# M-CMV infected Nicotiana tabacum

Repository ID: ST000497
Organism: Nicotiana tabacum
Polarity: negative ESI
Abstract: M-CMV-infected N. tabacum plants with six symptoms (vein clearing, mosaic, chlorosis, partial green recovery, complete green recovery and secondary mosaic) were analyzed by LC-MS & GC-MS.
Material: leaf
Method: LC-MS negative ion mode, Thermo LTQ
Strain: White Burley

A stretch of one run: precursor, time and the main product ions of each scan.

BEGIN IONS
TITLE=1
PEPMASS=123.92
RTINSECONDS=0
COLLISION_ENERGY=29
61.76 999
79.62 798
104.91 49
123.77 258
END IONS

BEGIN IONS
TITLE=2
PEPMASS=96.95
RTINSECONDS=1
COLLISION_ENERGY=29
52.69 37
96.68 999
END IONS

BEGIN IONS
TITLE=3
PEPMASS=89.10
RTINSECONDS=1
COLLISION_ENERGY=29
87.77 66
88.74 999
END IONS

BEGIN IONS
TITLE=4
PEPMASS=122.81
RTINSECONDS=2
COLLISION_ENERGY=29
59.62 26
77.90 54
93.02 13
93.80 32
94.79 42
103.73 33
104.86 106
122.76 999
END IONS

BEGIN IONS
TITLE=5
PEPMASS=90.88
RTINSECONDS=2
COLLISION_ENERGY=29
88.78 12
90.80 999
END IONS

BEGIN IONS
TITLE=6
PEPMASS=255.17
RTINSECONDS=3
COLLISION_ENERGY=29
153.01 56
192.95 60
194.20 70
198.82 38
203.11 30
210.44 144
211.05 55
224.45 94
227.28 47
232.28 43
237.18 553
238.40 51
240.81 100
255.14 999
END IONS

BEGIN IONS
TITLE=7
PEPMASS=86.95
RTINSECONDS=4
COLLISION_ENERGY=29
85.86 130
86.65 999
END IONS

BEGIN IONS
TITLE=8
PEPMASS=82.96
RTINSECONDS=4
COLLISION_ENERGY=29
81.72 64
82.74 999
END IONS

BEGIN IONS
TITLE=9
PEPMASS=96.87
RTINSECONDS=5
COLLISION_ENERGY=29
52.57 41
96.71 999
END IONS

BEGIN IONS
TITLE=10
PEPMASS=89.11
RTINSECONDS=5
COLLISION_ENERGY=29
70.97 1
88.77 999
END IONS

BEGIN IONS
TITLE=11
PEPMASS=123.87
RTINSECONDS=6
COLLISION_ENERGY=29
61.74 999
79.14 218
79.76 588
104.97 52
123.87 292
END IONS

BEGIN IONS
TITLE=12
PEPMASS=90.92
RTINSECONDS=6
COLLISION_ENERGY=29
72.90 3
90.75 999
END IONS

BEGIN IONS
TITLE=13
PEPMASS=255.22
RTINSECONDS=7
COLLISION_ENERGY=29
112.44 31
147.94 22
181.17 29
198.02 36
210.40 91
211.10 32
221.99 40
223.00 39
237.04 349
238.26 53
240.82 49
242.96 46
245.05 33
255.08 999
END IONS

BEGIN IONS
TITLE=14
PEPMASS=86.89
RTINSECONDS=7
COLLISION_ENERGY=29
85.76 168
86.66 999
END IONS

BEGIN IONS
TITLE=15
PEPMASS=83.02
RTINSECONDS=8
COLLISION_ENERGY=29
81.73 66
82.80 999
END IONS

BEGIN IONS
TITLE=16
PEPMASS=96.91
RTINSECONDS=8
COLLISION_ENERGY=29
52.67 25
96.72 999
END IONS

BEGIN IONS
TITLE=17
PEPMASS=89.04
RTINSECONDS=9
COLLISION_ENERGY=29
70.94 2
88.76 999
END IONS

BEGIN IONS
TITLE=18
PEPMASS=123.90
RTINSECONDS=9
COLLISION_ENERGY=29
61.78 999
79.61 760
104.83 58
124.00 386
END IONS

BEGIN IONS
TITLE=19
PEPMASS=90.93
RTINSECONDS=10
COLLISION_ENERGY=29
70.90 3
71.88 1
88.75 10
90.83 999
END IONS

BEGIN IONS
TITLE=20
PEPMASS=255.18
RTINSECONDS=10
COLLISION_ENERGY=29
161.78 24
166.97 141
210.97 32
214.27 33
227.87 45
237.13 588
238.26 86
244.77 60
255.09 999
END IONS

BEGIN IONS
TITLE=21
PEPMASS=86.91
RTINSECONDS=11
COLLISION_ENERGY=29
85.85 100
86.69 999
END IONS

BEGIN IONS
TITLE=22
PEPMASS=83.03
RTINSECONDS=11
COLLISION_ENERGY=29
81.89 68
82.77 999
END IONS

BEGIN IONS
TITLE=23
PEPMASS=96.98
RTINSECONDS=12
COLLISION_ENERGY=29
52.72 36
96.65 999
END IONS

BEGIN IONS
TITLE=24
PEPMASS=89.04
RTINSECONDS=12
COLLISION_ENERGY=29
87.69 67
88.71 999
END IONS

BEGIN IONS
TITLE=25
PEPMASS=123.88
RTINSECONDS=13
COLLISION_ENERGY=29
61.72 999
78.80 130
79.74 609
104.92 47
123.86 223
END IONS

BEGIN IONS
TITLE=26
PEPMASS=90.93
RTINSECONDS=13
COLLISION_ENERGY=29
89.83 143
90.81 999
END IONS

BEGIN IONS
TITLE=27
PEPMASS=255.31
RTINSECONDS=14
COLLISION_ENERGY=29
155.92 35
194.87 27
196.90 55
209.99 26
211.29 78
212.81 118
224.17 62
225.14 30
227.02 54
230.95 90
235.80 60
237.17 200
238.12 99
255.24 999
END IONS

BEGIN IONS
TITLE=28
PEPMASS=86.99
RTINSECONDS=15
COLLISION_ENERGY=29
85.86 130
86.78 999
END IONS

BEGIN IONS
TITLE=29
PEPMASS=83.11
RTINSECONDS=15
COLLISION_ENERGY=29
82.03 79
82.70 999
END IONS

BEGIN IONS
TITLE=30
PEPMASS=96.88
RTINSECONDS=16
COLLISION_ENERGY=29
52.66 41
96.62 999
END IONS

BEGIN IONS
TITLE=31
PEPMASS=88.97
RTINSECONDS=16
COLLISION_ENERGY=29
87.78 66
88.77 999
END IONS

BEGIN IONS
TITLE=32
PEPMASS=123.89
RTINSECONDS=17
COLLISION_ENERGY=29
61.70 999
79.61 784
104.81 82
123.80 257
END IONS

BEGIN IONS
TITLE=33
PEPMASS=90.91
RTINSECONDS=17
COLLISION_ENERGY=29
89.00 21
90.81 999
END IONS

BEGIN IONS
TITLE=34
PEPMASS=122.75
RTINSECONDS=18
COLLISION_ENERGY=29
60.96 10
77.74 28
91.94 10
93.08 6
103.70 44
104.71 41
105.79 45
122.80 999
END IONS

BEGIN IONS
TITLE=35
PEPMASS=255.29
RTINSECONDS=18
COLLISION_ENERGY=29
164.63 35
169.26 38
191.05 26
191.87 52
193.00 89
193.97 42
210.83 139
212.15 45
222.33 31
223.15 43
227.87 34
237.10 298
238.12 27
255.09 999
END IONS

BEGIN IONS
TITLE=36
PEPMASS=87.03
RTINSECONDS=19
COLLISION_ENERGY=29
85.99 146
86.74 999
END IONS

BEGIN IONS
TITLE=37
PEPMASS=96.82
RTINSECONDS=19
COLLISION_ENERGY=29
52.65 40
96.75 999
END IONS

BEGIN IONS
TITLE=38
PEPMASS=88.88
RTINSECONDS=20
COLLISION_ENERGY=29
87.81 81
88.76 999
END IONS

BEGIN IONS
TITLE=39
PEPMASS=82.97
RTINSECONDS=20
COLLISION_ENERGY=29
81.97 71
82.81 999
END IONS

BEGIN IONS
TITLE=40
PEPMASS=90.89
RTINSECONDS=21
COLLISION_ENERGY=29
70.81 10
89.17 25
90.84 999
END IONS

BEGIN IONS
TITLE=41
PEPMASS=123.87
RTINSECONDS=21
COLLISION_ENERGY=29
61.74 999
79.55 791
104.88 70
123.88 328
END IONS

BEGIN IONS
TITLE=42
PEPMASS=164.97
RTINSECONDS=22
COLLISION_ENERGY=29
73.78 230
74.79 322
100.73 184
101.81 987
119.82 163
120.86 576
121.78 207
132.97 302
134.02 208
135.92 280
136.87 999
146.85 415
149.01 565
164.94 493
END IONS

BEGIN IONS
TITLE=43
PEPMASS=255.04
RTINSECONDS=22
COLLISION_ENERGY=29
143.98 25
193.06 28
210.14 117
211.03 190
212.18 41
213.13 32
226.19 38
226.80 76
229.10 34
236.08 77
237.11 406
238.30 122
240.76 33
255.29 999
END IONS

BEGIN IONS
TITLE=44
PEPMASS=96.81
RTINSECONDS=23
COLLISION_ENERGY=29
52.74 32
96.67 999
END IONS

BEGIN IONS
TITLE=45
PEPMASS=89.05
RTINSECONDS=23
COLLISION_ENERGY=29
58.98 1
88.69 999
END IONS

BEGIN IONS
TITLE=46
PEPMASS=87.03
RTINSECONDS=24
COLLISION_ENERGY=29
85.89 117
86.73 999
END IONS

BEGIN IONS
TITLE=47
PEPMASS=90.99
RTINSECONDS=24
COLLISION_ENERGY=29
70.91 10
88.93 13
90.86 999
END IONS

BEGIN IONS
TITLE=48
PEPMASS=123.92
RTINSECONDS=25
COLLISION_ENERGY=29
61.80 999
79.10 220
79.74 667
104.82 57
123.89 288
END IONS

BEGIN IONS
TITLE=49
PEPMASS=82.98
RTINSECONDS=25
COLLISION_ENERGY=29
81.83 56
82.70 999
END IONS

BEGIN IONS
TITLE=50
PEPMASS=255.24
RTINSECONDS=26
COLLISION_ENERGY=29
133.87 22
204.85 23
210.74 48
211.91 26
214.94 50
216.19 82
225.69 31
231.75 71
234.31 67
235.02 24
236.08 33
237.09 290
238.03 265
255.21 999
END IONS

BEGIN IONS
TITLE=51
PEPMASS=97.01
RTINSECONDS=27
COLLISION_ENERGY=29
52.70 23
96.63 999
END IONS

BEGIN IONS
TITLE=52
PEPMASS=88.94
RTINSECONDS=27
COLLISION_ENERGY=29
87.79 76
88.73 999
END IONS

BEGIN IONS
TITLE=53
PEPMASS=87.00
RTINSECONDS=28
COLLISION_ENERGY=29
85.84 111
86.75 999
END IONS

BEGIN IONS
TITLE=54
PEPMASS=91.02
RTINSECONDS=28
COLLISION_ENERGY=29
88.70 21
90.75 999
END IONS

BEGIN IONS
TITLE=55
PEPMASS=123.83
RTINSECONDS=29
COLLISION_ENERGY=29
61.64 999
79.29 448
79.93 424
104.31 41
123.84 288
END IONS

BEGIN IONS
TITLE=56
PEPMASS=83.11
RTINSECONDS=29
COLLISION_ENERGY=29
81.89 35
82.72 999
END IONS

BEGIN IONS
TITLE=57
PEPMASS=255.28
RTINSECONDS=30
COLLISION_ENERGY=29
140.85 75
142.64 131
163.01 66
170.97 66
193.08 121
207.76 78
209.84 100
211.22 284
214.80 71
219.07 92
227.99 234
237.24 731
238.05 121
255.32 999
END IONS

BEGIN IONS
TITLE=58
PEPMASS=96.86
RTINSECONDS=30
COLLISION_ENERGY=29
52.67 36
96.74 999
END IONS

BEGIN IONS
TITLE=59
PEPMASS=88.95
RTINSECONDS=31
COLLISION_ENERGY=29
87.74 72
88.74 999
END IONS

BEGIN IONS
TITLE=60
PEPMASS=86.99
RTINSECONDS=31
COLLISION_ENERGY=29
85.95 138
86.85 999
END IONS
